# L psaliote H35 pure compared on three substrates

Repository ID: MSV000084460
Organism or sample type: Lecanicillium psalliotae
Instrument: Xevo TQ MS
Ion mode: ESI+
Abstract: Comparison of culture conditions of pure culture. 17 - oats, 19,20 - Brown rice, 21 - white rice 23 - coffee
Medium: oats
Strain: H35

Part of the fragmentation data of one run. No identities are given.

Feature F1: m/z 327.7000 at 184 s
(123.113,148)
(173.076,163)
(202.104,254)
(216.113,230)
(230.142,503)
(240.099,202)
(270.075,395)
(286.074,158)
(286.101,140)
(287.052,164)
(288.079,180)
(289.035,260)
(290.096,999)
(290.118,138)
(302.062,200)
(302.197,144)
(310.064,197)
(313.118,314)

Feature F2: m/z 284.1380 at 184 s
(153.995,228)
(161.059,303)
(166.014,189)
(197.984,280)
(202.976,313)
(213.971,243)
(216.933,191)
(239.082,292)
(240.067,189)
(241.971,297)
(242.973,364)
(245.107,587)
(246.010,999)
(247.076,249)
(247.091,274)
(266.113,192)
(267.114,246)
(268.980,263)

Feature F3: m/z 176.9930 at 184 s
(89.041,238)
(96.963,406)
(98.963,86)
(117.034,999)
(118.033,92)
(120.011,59)
(123.044,112)
(134.038,65)
(137.987,264)
(139.991,97)
(140.051,260)
(145.029,993)
(146.037,154)
(147.176,65)
(149.060,232)
(152.011,69)
(160.077,71)
(162.045,80)

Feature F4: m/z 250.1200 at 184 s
(122.068,254)
(123.083,301)
(145.029,999)
(164.031,263)
(171.023,391)
(177.056,846)
(178.050,259)
(197.079,275)
(202.108,350)
(207.019,380)
(208.020,532)
(208.045,370)
(209.040,515)
(211.055,431)
(212.006,297)
(232.090,264)
(232.996,409)
(235.072,461)

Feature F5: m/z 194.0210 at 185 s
(89.036,172)
(110.040,242)
(113.965,999)
(122.063,184)
(145.026,819)
(147.096,293)
(151.042,453)
(152.031,383)
(156.034,156)
(166.088,273)
(168.054,164)
(175.053,156)
(176.072,293)
(177.053,953)
(178.044,195)
(179.023,234)
(179.065,164)
(194.024,774)

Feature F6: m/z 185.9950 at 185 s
(102.954,164)
(103.012,175)
(117.034,771)
(118.035,266)
(140.059,133)
(145.007,240)
(145.029,999)
(147.040,155)
(149.063,178)
(158.061,141)
(159.097,133)
(160.070,251)
(162.097,147)
(167.059,664)
(172.083,153)
(173.048,138)
(175.118,153)
(184.108,141)

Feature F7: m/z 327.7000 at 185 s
(133.067,774)
(149.062,999)
(195.937,441)
(212.099,488)
(216.124,510)
(222.144,423)
(242.959,637)
(251.046,419)
(270.979,538)
(271.069,626)
(283.058,445)
(286.118,533)
(288.106,541)
(289.035,560)
(289.079,692)
(309.059,433)
(310.081,419)
(313.125,790)

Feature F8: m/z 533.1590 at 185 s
(227.052,217)
(228.057,23)
(329.085,999)
(330.086,141)
(331.092,28)
(349.027,30)

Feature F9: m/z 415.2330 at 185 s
(81.071,27)
(84.082,25)
(89.061,37)
(99.046,32)
(102.092,34)
(115.039,48)
(123.117,95)
(133.086,30)
(159.065,222)
(176.093,26)
(216.124,999)
(217.129,76)
(242.142,66)
(371.070,71)
(387.102,101)
(388.102,30)
(401.084,91)

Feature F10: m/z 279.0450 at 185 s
(136.063,87)
(179.027,192)
(189.011,77)
(196.956,162)
(201.048,999)
(202.049,124)
(205.002,88)
(209.039,234)
(221.039,88)
(223.021,142)
(231.021,298)
(237.032,177)
(237.987,144)
(239.012,133)
(239.049,183)
(239.065,79)
(257.060,121)
(264.044,84)

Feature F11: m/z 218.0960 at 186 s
(119.052,89)
(133.020,86)
(147.044,656)
(149.017,145)
(152.044,141)
(160.039,78)
(176.003,155)
(177.014,999)
(178.995,76)
(179.032,501)
(179.997,102)
(181.081,139)
(191.083,82)
(192.137,98)
(195.024,84)
(200.144,405)
(201.045,83)
(218.097,315)

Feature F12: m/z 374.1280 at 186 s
(216.088,999)
(217.093,50)
(317.134,25)
(345.131,702)
(346.133,65)

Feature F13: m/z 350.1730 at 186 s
(123.118,240)
(143.095,197)
(145.048,169)
(159.063,211)
(184.128,241)
(202.109,923)
(203.113,156)
(204.110,163)
(216.123,999)
(216.957,274)
(217.128,230)
(217.967,239)
(250.159,246)
(282.161,245)
(309.008,568)
(311.009,432)
(312.065,171)
(320.171,158)

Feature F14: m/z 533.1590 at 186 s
(177.057,28)
(205.002,37)
(215.952,76)
(227.055,215)
(228.060,41)
(261.033,47)
(291.957,42)
(309.041,52)
(313.107,40)
(325.009,30)
(329.084,999)
(330.073,43)
(330.099,168)
(349.029,215)
(367.035,46)
(390.078,28)
(415.039,32)
(423.066,31)

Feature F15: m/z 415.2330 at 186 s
(84.081,27)
(99.044,34)
(102.093,41)
(115.039,44)
(123.118,83)
(159.066,237)
(176.094,21)
(216.124,999)
(217.127,109)
(242.140,52)

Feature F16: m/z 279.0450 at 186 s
(136.063,139)
(142.055,81)
(150.080,45)
(179.026,73)
(189.015,89)
(201.047,999)
(202.050,186)
(209.045,56)
(219.055,51)
(220.115,58)
(221.009,57)
(223.017,65)
(231.028,123)
(237.024,81)
(239.014,104)
(239.063,45)
(239.084,69)
(240.054,75)

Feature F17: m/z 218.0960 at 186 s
(119.051,410)
(135.029,197)
(136.009,379)
(147.043,999)
(160.069,204)
(177.007,226)
(177.020,177)
(178.167,177)
(180.002,291)
(180.019,184)
(181.078,171)
(200.035,182)
(200.078,262)
(200.140,229)
(200.149,214)
(201.055,182)
(202.059,194)
(203.057,195)

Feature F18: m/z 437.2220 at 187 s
(70.059,751)
(116.106,776)
(123.119,553)
(152.046,594)
(228.076,512)
(257.080,851)
(259.095,973)
(305.063,636)
(313.110,867)
(316.127,999)
(354.106,621)
(363.102,924)
(390.085,536)
(395.086,627)
(395.142,641)
(396.455,611)
(397.921,758)
(419.120,834)

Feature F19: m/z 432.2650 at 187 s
(86.059,129)
(151.041,239)
(251.059,152)
(312.976,137)
(345.003,157)
(346.014,156)
(373.120,124)
(374.970,236)
(389.069,145)
(389.095,234)
(390.010,202)
(390.993,125)
(393.156,129)
(393.297,253)
(399.091,120)
(414.111,999)
(415.115,207)
(417.052,247)

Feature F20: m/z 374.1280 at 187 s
(216.089,999)
(217.091,46)
(317.136,27)
(345.131,630)
(346.135,48)
(355.036,25)

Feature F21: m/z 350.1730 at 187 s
(151.040,936)
(175.952,334)
(185.074,255)
(190.943,340)
(195.979,587)
(202.107,354)
(223.979,999)
(259.089,211)
(267.963,866)
(267.981,439)
(284.001,305)
(291.022,223)
(306.042,211)
(309.049,220)
(309.083,212)
(311.012,266)
(333.091,358)
(335.090,221)

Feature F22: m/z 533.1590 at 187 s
(151.038,178)
(213.161,120)
(221.035,160)
(227.053,114)
(238.991,124)
(299.257,170)
(299.334,275)
(329.083,999)
(366.078,128)
(384.128,123)
(389.081,195)
(403.831,123)
(474.128,114)
(499.178,160)
(513.001,141)
(514.099,154)
(518.109,152)
(533.155,440)

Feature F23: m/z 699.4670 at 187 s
(199.039,535)
(202.114,670)
(216.118,578)
(284.181,752)
(294.110,535)
(309.063,542)
(320.063,662)
(359.071,894)
(389.090,461)
(416.135,511)
(416.231,455)
(454.958,518)
(463.226,494)
(472.038,606)
(485.287,999)
(486.298,447)
(533.118,479)
(657.966,726)

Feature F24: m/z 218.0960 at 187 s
(119.051,120)
(136.014,225)
(141.010,83)
(147.043,314)
(152.002,101)
(160.072,133)
(166.025,79)
(174.059,80)
(178.992,161)
(180.001,999)
(181.007,73)
(181.075,267)
(192.101,72)
(198.005,148)
(200.143,217)
(202.051,80)
(204.067,116)
(206.003,78)

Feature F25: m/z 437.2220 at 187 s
(116.109,272)
(151.039,305)
(192.068,257)
(211.024,208)
(298.119,202)
(323.114,484)
(332.072,264)
(358.948,210)
(359.103,208)
(368.285,222)
(380.998,228)
(385.015,249)
(418.126,252)
(419.090,236)
(419.125,238)
(421.164,226)
(422.159,999)
(437.226,291)

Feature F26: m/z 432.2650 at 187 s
(151.039,779)
(195.976,127)
(312.967,130)
(312.986,189)
(315.971,141)
(318.019,131)
(327.997,228)
(330.989,252)
(331.991,206)
(346.014,457)
(347.011,356)
(374.984,257)
(390.005,703)
(391.003,351)
(391.999,183)
(393.299,135)
(414.113,999)
(415.122,157)

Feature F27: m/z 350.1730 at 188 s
(136.073,238)
(151.038,844)
(151.048,215)
(163.956,327)
(177.968,204)
(180.057,346)
(195.988,278)
(223.976,818)
(226.026,180)
(262.033,218)
(263.991,181)
(267.968,999)
(291.040,176)
(306.048,324)
(309.054,193)
(334.165,281)
(335.072,188)
(337.078,176)

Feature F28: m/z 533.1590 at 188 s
(139.078,147)
(151.037,387)
(162.975,237)
(200.070,169)
(210.992,319)
(215.084,181)
(216.122,200)
(220.954,184)
(313.120,153)
(329.096,236)
(429.474,184)
(450.258,999)
(473.965,278)
(474.083,190)
(491.106,209)
(493.119,450)
(517.103,150)
(533.166,678)

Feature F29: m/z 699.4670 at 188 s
(151.035,270)
(202.107,259)
(216.120,999)
(275.056,397)
(361.024,540)
(383.046,242)
(395.144,391)
(431.078,288)
(434.024,253)
(486.978,322)
(499.302,426)
(509.590,264)
(558.144,293)
(589.869,385)
(601.889,247)
(606.285,270)
(642.942,282)
(657.972,300)

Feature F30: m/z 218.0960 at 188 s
(95.976,142)
(118.067,181)
(119.048,148)
(136.010,309)
(146.063,243)
(147.046,353)
(153.015,246)
(174.056,999)
(175.060,282)
(177.054,139)
(178.055,220)
(178.995,158)
(180.000,953)
(181.002,162)
(192.068,401)
(201.070,167)
(202.051,302)
(204.066,552)

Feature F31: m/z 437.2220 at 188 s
(138.060,249)
(151.042,425)
(159.067,239)
(184.172,268)
(201.053,577)
(255.053,264)
(256.065,392)
(296.169,290)
(317.045,302)
(323.089,400)
(351.954,252)
(374.035,293)
(380.189,690)
(400.019,379)
(409.137,488)
(419.099,240)
(420.192,324)
(422.163,999)

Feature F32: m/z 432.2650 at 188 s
(120.083,292)
(151.038,743)
(282.085,273)
(299.058,525)
(312.981,297)
(332.057,337)
(347.029,999)
(373.057,304)
(388.147,465)
(390.004,589)
(390.998,331)
(393.295,373)
(414.061,318)
(414.085,546)
(414.110,595)
(414.262,283)
(415.097,346)
(416.072,258)

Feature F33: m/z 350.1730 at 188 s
(136.063,222)
(151.040,440)
(152.049,150)
(163.953,378)
(211.057,164)
(220.009,376)
(223.976,409)
(223.986,159)
(261.125,347)
(267.966,999)
(272.115,180)
(273.123,161)
(304.082,248)
(319.117,182)
(333.086,197)
(335.035,175)
(335.087,158)
(335.108,230)

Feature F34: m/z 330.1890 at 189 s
(76.076,36)
(81.071,59)
(84.082,111)
(115.039,56)
(116.108,999)
(117.111,85)
(123.118,275)
(124.119,41)
(133.050,30)
(142.124,93)
(198.184,29)
(199.190,21)
(255.158,28)
(289.100,42)
(299.103,25)

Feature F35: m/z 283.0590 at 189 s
(167.059,256)
(172.865,104)
(211.086,999)
(212.083,131)
(219.085,123)
(235.093,212)
(238.087,194)
(239.080,656)
(240.091,103)
(243.115,102)
(247.087,531)
(250.107,108)
(264.092,97)
(265.096,283)
(266.059,108)
(266.108,97)
(267.093,193)
(267.106,99)

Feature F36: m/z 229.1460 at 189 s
(115.085,93)
(121.064,75)
(145.100,57)
(148.906,134)
(148.992,55)
(151.084,63)
(157.106,76)
(169.172,286)
(170.153,601)
(171.156,55)
(185.038,87)
(186.108,84)
(187.059,95)
(189.001,56)
(189.937,55)
(201.131,103)
(211.114,201)
(212.174,999)

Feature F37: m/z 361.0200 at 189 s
(116.110,215)
(123.048,184)
(136.063,999)
(151.077,678)
(167.073,172)
(237.006,215)
(254.951,368)
(301.054,332)
(317.072,176)
(319.062,229)
(320.068,474)
(320.093,395)
(320.147,310)
(321.079,212)
(323.067,191)
(330.160,186)
(346.155,206)
(346.194,329)

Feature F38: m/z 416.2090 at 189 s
(84.080,67)
(99.046,62)
(102.094,35)
(123.118,109)
(124.041,59)
(133.050,28)
(145.050,184)
(146.054,33)
(159.066,77)
(202.106,999)
(203.112,69)
(216.124,324)
(217.128,29)
(242.144,40)
(250.066,53)
(254.115,30)
(268.084,91)
(374.081,50)

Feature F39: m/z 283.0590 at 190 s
(196.995,496)
(211.087,632)
(212.150,142)
(220.077,220)
(223.086,175)
(235.083,171)
(239.072,148)
(239.085,437)
(240.985,999)
(243.083,191)
(245.049,178)
(247.088,393)
(265.101,353)
(267.001,145)
(267.099,250)
(267.113,414)
(269.038,490)
(269.071,227)

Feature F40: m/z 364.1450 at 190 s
(121.066,184)
(136.061,987)
(151.079,527)
(181.045,330)
(210.947,217)
(237.006,291)
(246.022,175)
(254.953,999)
(291.167,186)
(322.061,202)
(323.075,314)
(325.043,449)
(326.095,312)
(327.080,264)
(333.097,242)
(345.095,269)
(346.190,186)
(349.091,234)

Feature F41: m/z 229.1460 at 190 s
(148.910,826)
(153.998,847)
(169.170,746)
(170.132,369)
(170.156,453)
(171.927,418)
(183.056,611)
(184.066,421)
(185.029,379)
(188.081,593)
(191.032,842)
(197.059,357)
(200.063,569)
(201.054,413)
(203.089,999)
(213.056,357)
(213.119,406)
(227.059,539)

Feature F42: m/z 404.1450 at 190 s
(181.053,126)
(185.072,165)
(292.084,112)
(347.121,115)
(348.042,134)
(349.079,232)
(357.107,367)
(357.135,138)
(362.057,999)
(362.079,213)
(362.190,126)
(363.062,199)
(363.083,112)
(363.117,129)
(365.049,239)
(366.048,113)
(386.051,111)
(389.124,286)

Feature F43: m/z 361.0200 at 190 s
(102.094,533)
(136.067,999)
(221.136,437)
(239.020,593)
(246.022,777)
(254.946,607)
(265.085,419)
(276.018,439)
(276.032,474)
(279.995,403)
(299.141,413)
(311.119,746)
(320.096,731)
(322.040,790)
(333.061,622)
(342.084,413)
(343.122,589)
(346.192,652)

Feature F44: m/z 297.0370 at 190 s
(115.040,158)
(159.068,154)
(176.092,811)
(208.987,121)
(211.003,199)
(241.029,999)
(242.030,110)
(253.030,399)
(254.131,155)
(254.996,161)
(255.111,166)
(256.006,164)
(258.113,114)
(265.085,188)
(279.113,145)
(281.091,113)
(282.058,481)
(282.126,614)

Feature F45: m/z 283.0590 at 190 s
(157.077,242)
(167.062,242)
(185.074,199)
(193.064,245)
(195.087,503)
(211.086,612)
(218.862,186)
(223.079,183)
(239.083,999)
(240.078,268)
(240.984,192)
(241.026,193)
(241.102,211)
(244.087,192)
(249.107,252)
(254.125,219)
(265.098,342)
(267.101,628)

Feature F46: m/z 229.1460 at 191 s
(93.069,504)
(148.910,503)
(187.053,575)
(189.936,485)
(191.002,663)
(191.031,399)
(192.004,364)
(194.984,539)
(201.094,389)
(203.049,516)
(203.070,752)
(203.117,469)
(204.057,483)
(210.056,725)
(213.014,478)
(213.066,760)
(214.071,999)
(217.078,451)

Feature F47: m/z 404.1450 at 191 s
(147.039,80)
(323.107,79)
(341.062,130)
(345.091,64)
(349.083,76)
(354.091,73)
(358.077,56)
(362.056,143)
(363.102,58)
(367.042,69)
(367.081,115)
(367.099,137)
(370.023,78)
(385.053,999)
(386.046,117)
(386.066,74)
(387.063,102)
(388.059,73)

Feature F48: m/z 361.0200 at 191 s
(136.059,401)
(161.074,430)
(167.032,489)
(186.959,386)
(201.101,455)
(242.085,386)
(247.062,381)
(264.122,411)
(276.044,347)
(288.960,372)
(320.076,406)
(322.044,407)
(322.083,445)
(323.059,445)
(324.081,999)
(326.080,352)
(343.119,959)
(348.096,435)

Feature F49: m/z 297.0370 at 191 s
(159.068,59)
(176.092,446)
(187.956,33)
(214.965,85)
(216.125,39)
(216.959,999)
(217.961,100)
(234.968,110)
(241.033,55)
(253.022,36)
(253.067,68)
(253.088,33)
(256.983,56)
(257.985,392)
(265.088,64)
(278.038,54)
(282.056,127)
(282.122,39)

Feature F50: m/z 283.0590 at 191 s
(167.062,127)
(185.075,25)
(195.054,36)
(200.987,27)
(205.008,29)
(211.087,876)
(212.090,146)
(219.089,22)
(222.077,50)
(223.087,90)
(224.087,30)
(235.086,173)
(236.090,55)
(239.082,999)
(240.086,172)
(247.087,130)
(253.097,24)
(265.098,171)

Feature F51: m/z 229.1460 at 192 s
(117.069,354)
(146.017,524)
(148.092,548)
(148.909,389)
(160.001,383)
(176.059,383)
(182.065,804)
(188.023,416)
(189.014,864)
(190.022,349)
(192.050,584)
(198.147,371)
(201.057,442)
(201.079,773)
(202.078,999)
(210.058,524)
(211.057,520)
(215.090,656)

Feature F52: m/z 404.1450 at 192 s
(147.042,41)
(253.040,52)
(306.189,62)
(323.053,87)
(329.019,56)
(335.058,53)
(344.090,47)
(350.033,58)
(351.180,42)
(365.156,52)
(367.038,999)
(367.089,49)
(368.042,51)
(385.049,203)
(385.118,46)
(385.139,82)
(386.047,145)
(386.066,145)

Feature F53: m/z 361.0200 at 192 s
(114.025,948)
(121.030,866)
(127.032,530)
(131.047,581)
(131.075,520)
(178.054,601)
(207.059,999)
(230.076,755)
(255.108,679)
(297.130,591)
(303.049,591)
(322.041,666)
(323.062,581)
(323.089,530)
(343.039,540)
(343.173,601)
(344.079,559)
(347.076,618)

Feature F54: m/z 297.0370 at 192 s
(165.109,99)
(176.093,186)
(214.960,80)
(216.120,70)
(216.959,999)
(217.967,91)
(234.967,140)
(235.064,66)
(237.097,93)
(240.089,136)
(241.028,88)
(255.105,127)
(256.977,107)
(257.984,397)
(258.984,82)
(259.041,70)
(265.087,114)
(281.048,68)

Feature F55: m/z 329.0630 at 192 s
(81.072,84)
(84.084,151)
(116.108,631)
(123.116,168)
(136.075,113)
(159.065,111)
(202.108,346)
(216.123,447)
(248.036,94)
(254.057,83)
(269.075,498)
(270.081,119)
(270.112,81)
(283.103,99)
(299.090,84)
(311.085,999)
(312.099,108)
(312.718,107)

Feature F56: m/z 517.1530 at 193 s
(200.066,152)
(349.076,276)
(379.082,661)
(391.073,138)
(397.090,161)
(398.096,154)
(409.093,355)
(427.101,153)
(433.085,345)
(433.100,225)
(445.094,296)
(451.103,467)
(463.104,330)
(469.112,361)
(481.111,999)
(482.115,222)
(499.118,198)
(503.307,197)

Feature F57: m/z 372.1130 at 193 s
(137.058,89)
(145.033,79)
(175.075,227)
(179.074,50)
(201.057,999)
(202.058,144)
(218.082,177)
(219.108,50)
(259.055,54)
(266.993,59)
(298.106,68)
(307.097,125)
(325.106,163)
(341.081,67)
(342.144,48)
(355.059,69)
(355.120,90)
(356.174,74)

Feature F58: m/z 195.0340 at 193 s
(72.985,116)
(106.993,515)
(111.981,320)
(113.962,286)
(113.971,159)
(116.975,999)
(149.109,897)
(150.050,189)
(153.972,192)
(156.079,139)
(157.015,90)
(158.005,334)
(165.016,120)
(168.079,100)
(168.143,174)
(177.102,444)
(181.059,86)
(195.032,108)

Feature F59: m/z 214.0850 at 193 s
(79.057,42)
(131.927,83)
(134.986,50)
(167.028,53)
(171.066,72)
(171.995,50)
(173.001,41)
(173.034,36)
(173.084,60)
(174.055,36)
(177.013,40)
(188.093,999)
(189.097,162)
(195.096,68)
(196.133,132)
(199.039,40)
(200.132,36)
(214.089,67)

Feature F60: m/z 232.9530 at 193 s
(97.070,374)
(122.945,441)
(173.100,314)
(187.087,458)
(187.114,320)
(192.006,364)
(192.031,337)
(193.937,677)
(194.027,396)
(195.085,571)
(195.933,999)
(207.026,458)
(208.006,369)
(217.164,418)
(218.019,365)
(218.083,698)
(219.068,574)
(219.255,307)

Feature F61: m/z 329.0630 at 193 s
(116.107,999)
(123.119,246)
(183.054,196)
(195.925,128)
(195.936,153)
(202.095,138)
(202.108,602)
(216.128,382)
(219.014,158)
(250.008,167)
(269.070,210)
(272.074,126)
(279.077,216)
(289.031,153)
(289.075,287)
(299.097,123)
(311.089,368)
(312.093,140)

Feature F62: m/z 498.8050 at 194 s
(123.119,243)
(184.135,264)
(202.110,652)
(203.109,231)
(216.122,999)
(217.126,217)
(250.151,175)
(284.191,244)
(285.188,225)
(391.745,844)
(392.245,526)
(399.054,212)
(453.141,183)
(465.199,171)
(481.113,211)
(483.163,275)
(485.277,434)
(498.805,695)

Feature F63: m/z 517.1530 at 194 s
(89.061,901)
(102.095,119)
(133.085,999)
(177.115,311)
(234.993,119)
(326.048,105)
(327.832,118)
(371.230,96)
(380.083,151)
(399.096,100)
(409.092,156)
(433.093,176)
(451.107,139)
(471.215,150)
(473.060,101)
(481.112,302)
(499.124,92)
(503.308,688)

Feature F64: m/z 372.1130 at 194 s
(123.114,978)
(175.080,278)
(201.052,588)
(216.088,999)
(217.089,331)
(250.035,358)
(255.118,411)
(267.126,277)
(279.096,294)
(289.017,265)
(302.194,361)
(327.124,294)
(331.045,287)
(333.110,333)
(339.078,391)
(346.150,462)
(354.134,261)
(355.129,359)

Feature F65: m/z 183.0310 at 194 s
(97.971,268)
(100.958,158)
(117.035,89)
(128.051,41)
(138.128,51)
(140.051,117)
(141.962,109)
(141.983,76)
(143.026,50)
(143.931,44)
(148.041,127)
(150.147,43)
(157.081,64)
(158.060,48)
(166.055,38)
(167.061,999)
(168.064,44)
(168.076,32)

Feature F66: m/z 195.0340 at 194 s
(72.937,460)
(72.990,204)
(95.106,192)
(106.992,536)
(113.966,999)
(116.971,249)
(116.978,766)
(135.083,183)
(152.017,271)
(157.046,516)
(158.005,264)
(166.030,204)
(169.051,152)
(169.083,168)
(178.026,198)
(179.000,197)
(180.011,280)
(182.997,367)

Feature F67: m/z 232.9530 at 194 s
(147.057,275)
(149.020,608)
(162.033,535)
(171.113,205)
(182.011,314)
(187.082,226)
(191.029,296)
(191.066,247)
(192.028,236)
(193.004,318)
(193.059,217)
(194.970,185)
(195.025,548)
(195.932,999)
(196.002,166)
(205.990,190)
(208.094,783)
(217.009,172)

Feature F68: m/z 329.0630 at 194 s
(108.081,451)
(116.107,503)
(123.119,795)
(159.068,354)
(185.028,393)
(202.108,642)
(216.115,383)
(246.862,458)
(250.004,999)
(255.072,441)
(270.085,295)
(271.081,358)
(271.099,390)
(284.115,481)
(289.063,582)
(298.214,294)
(301.124,347)
(324.212,331)

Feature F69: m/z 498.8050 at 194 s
(102.092,274)
(115.038,225)
(116.112,132)
(123.115,385)
(159.065,267)
(216.124,999)
(263.051,142)
(349.069,187)
(353.059,440)
(379.080,718)
(380.088,168)
(391.076,389)
(391.737,171)
(427.087,156)
(433.088,187)
(482.117,234)
(485.290,337)
(498.800,170)

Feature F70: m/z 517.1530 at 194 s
(133.084,119)
(349.070,285)
(361.071,133)
(379.080,539)
(380.089,175)
(391.085,363)
(397.088,345)
(409.090,394)
(410.100,170)
(433.086,503)
(445.089,175)
(451.102,638)
(452.104,150)
(463.097,296)
(469.107,336)
(481.118,999)
(499.125,377)
(503.307,194)

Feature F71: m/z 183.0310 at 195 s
(89.038,88)
(97.970,459)
(100.959,133)
(102.018,48)
(113.962,75)
(117.035,264)
(140.044,132)
(140.054,78)
(141.053,68)
(141.985,78)
(143.027,54)
(143.976,54)
(145.029,245)
(157.077,53)
(161.044,46)
(164.016,129)
(167.061,999)
(168.067,101)

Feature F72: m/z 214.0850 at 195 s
(131.003,83)
(131.933,293)
(133.928,173)
(143.085,86)
(148.065,70)
(156.062,144)
(167.060,999)
(168.068,133)
(176.005,206)
(177.053,75)
(185.069,234)
(186.061,116)
(188.071,85)
(188.099,95)
(195.054,260)
(195.063,90)
(195.094,82)
(214.082,160)

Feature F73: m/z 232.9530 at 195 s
(84.082,42)
(95.049,46)
(132.103,106)
(142.125,999)
(150.907,81)
(152.072,41)
(161.044,57)
(175.921,75)
(191.070,120)
(193.041,71)
(194.018,46)
(195.932,109)
(201.103,55)
(204.002,53)
(204.095,42)
(208.007,73)
(215.076,42)
(215.106,110)

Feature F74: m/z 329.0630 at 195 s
(116.108,730)
(123.116,635)
(170.051,507)
(195.933,507)
(216.126,852)
(242.052,486)
(250.001,751)
(252.061,480)
(254.863,457)
(258.078,700)
(260.124,496)
(267.967,502)
(269.095,597)
(271.111,530)
(286.115,999)
(289.103,964)
(292.107,496)
(311.090,460)
